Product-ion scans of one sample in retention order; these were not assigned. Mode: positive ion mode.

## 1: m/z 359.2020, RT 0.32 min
# mass/charge	RA
319.001	300
318.015	114
317.152	125
317.018	108
316.150	356
315.934	350
275.019	90
260.116	303
260.093	84
259.109	772
243.088	133
242.082	1000
233.983	150
203.055	128

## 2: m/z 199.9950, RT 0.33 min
# mass/charge	RA
186.054	210
185.012	192
182.044	195
174.056	146
173.069	144
170.940	180
162.054	1000
159.971	156
158.978	189
157.988	247
144.046	166
133.051	156
97.968	153
94.064	144

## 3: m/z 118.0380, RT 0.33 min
# mass/charge	RA
103.015	259
94.060	212
93.113	157
92.023	1000
89.040	166
78.038	157
77.014	77
74.065	151
67.032	95
65.014	88

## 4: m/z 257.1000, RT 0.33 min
# mass/charge	RA
243.068	409
242.176	604
242.087	1000
238.107	416
224.092	696
219.022	535
217.991	585
214.989	857
178.975	469
172.024	681
164.069	410
162.059	539
148.082	429
136.012	601

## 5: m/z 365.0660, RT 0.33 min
# mass/charge	RA
333.004	437
322.017	376
316.081	396
277.015	537
261.979	391
261.015	583
242.998	381
236.115	1000
235.962	481
219.979	462
203.955	408
188.984	605
174.969	658
98.062	393

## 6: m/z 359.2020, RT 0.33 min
# mass/charge	RA
326.964	209
320.990	229
319.988	426
319.002	384
317.024	374
316.151	469
315.930	210
300.990	251
261.007	438
260.112	467
259.108	1000
242.080	806
225.970	229
217.995	316

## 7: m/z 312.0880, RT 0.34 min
# mass/charge	RA
181.091	113
180.089	1000
162.076	68
137.065	77
136.062	111

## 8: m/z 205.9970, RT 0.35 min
# mass/charge	RA
192.104	90
191.033	132
190.050	155
190.038	88
188.036	1000
167.973	269
150.013	102
144.041	306
143.949	110
135.049	152
126.948	332
113.939	103
98.952	80
95.047	81

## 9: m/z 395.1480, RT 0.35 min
# mass/charge	RA
377.177	1000
377.160	400
366.048	539
349.172	417
278.111	577
278.095	660
277.978	582
236.913	397
234.975	406
217.994	518
214.994	368
200.984	371
178.074	441
98.975	475

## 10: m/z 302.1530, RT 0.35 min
# mass/charge	RA
285.100	119
263.958	319
262.979	96
261.977	146
259.991	205
219.969	1000
218.987	107
217.997	100
217.974	149
209.985	132
202.100	120
191.976	274
175.974	169
102.092	373

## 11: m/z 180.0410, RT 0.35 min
# mass/charge	RA
162.076	66
141.983	43
141.959	298
139.988	51
113.964	202
98.963	108
97.969	1000
95.971	60

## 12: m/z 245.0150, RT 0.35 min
# mass/charge	RA
230.091	461
206.044	508
182.058	738
173.998	481
170.985	529
166.978	1000
166.951	586
164.984	535
159.972	834
157.978	453
154.966	481
144.106	759
141.025	647
126.054	481

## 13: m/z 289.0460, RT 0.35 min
# mass/charge	RA
248.996	883
248.970	746
247.993	928
246.947	566
229.005	786
226.989	644
218.064	634
203.871	595
199.992	1000
198.987	603
173.007	709
172.985	574
155.973	809
125.986	639

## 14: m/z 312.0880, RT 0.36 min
# mass/charge	RA
271.999	44
195.981	56
181.089	125
180.087	1000
162.078	86
137.065	83
136.061	93

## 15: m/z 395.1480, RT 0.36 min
# mass/charge	RA
377.167	540
357.021	522
353.244	460
353.186	663
317.028	740
280.122	1000
278.102	794
269.190	759
266.842	714
257.941	491
252.001	537
211.015	621
165.013	487
132.951	456

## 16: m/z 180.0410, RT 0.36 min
# mass/charge	RA
162.074	118
141.959	407
113.963	221
100.956	46
100.933	45
98.970	40
98.961	59
97.969	1000
95.973	82
56.940	58

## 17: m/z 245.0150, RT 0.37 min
# mass/charge	RA
229.066	235
228.037	136
219.086	177
208.002	131
205.981	152
203.993	129
202.125	254
188.111	148
184.054	195
182.964	139
166.979	1000
138.983	187
133.987	149
114.946	132

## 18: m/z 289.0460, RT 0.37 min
# mass/charge	RA
256.017	551
251.001	583
247.987	446
245.005	579
234.994	510
214.980	616
211.073	422
210.903	413
198.993	556
194.934	409
189.001	1000
174.976	457
173.968	604
127.025	721

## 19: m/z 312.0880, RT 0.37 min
# mass/charge	RA
228.975	76
227.002	65
226.000	47
195.983	59
181.087	81
180.087	1000
162.079	65
137.059	71
136.061	115

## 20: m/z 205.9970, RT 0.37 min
# mass/charge	RA
191.031	143
188.036	1000
167.979	541
166.982	155
165.980	116
165.070	173
165.012	111
164.072	114
144.962	369
144.063	190
144.045	201
132.047	214
126.949	512
123.054	121

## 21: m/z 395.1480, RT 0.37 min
# mass/charge	RA
393.316	487
377.009	1000
321.026	856
312.877	581
304.022	505
278.100	732
276.016	449
275.002	458
222.014	498
193.011	490
174.972	490
173.956	528
173.016	490
146.978	607

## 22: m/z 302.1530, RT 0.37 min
# mass/charge	RA
263.957	218
262.002	261
259.992	582
257.222	201
219.973	1000
219.962	211
213.983	365
212.988	156
202.103	153
191.974	639
144.958	147
140.045	149
140.011	148
102.091	138

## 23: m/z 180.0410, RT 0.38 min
# mass/charge	RA
162.077	72
141.959	343
113.965	144
98.961	54
97.969	1000
95.974	52

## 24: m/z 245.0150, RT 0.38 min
# mass/charge	RA
229.090	256
214.037	270
208.001	309
188.045	253
184.989	462
184.039	276
166.979	1000
165.971	606
159.971	439
158.996	292
141.056	266
128.955	243
127.006	393
62.060	316

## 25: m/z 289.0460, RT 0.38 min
# mass/charge	RA
272.011	461
248.028	552
247.055	434
247.022	617
246.044	436
211.041	585
203.876	1000
187.969	544
184.954	556
170.001	516
159.066	447
157.962	449
155.973	747
115.948	447

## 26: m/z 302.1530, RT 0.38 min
# mass/charge	RA
285.103	267
260.002	230
259.992	405
243.015	201
219.966	1000
216.977	346
215.990	295
212.977	379
196.986	219
193.047	309
191.973	486
191.961	289
168.987	223
102.091	493

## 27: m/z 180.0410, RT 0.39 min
# mass/charge	RA
141.958	313
113.966	134
98.962	79
97.969	1000
95.973	102
56.941	62

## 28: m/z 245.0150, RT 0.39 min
# mass/charge	RA
229.055	372
217.024	324
208.006	1000
205.990	466
204.978	342
204.085	436
188.901	345
184.054	388
166.979	733
165.977	419
159.972	470
152.906	402
148.075	341
141.989	369

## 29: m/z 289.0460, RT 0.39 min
# mass/charge	RA
271.019	771
253.923	587
249.037	1000
248.998	648
242.023	548
237.027	529
234.995	577
217.064	640
201.973	577
196.975	704
192.092	757
176.000	535
162.845	524
157.043	593

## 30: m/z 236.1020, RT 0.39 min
# mass/charge	RA
198.993	114
197.997	189
197.983	147
197.050	140
197.004	226
193.930	1000
175.920	304
170.914	181
156.960	181
155.977	260
152.905	172
134.894	221
133.887	121
94.860	116

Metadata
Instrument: Xevo TQ MS
Study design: Pure cultures of the hyperparasitic fungus Lecanicillium psalliotae were grown on different solid substrates (oats, brown rice, white rice, coffee) to compare their metabolite profiles. Runs include blanks and a pooled QC.
Run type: pooled QC
Data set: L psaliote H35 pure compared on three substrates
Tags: Hyperparasite fungi
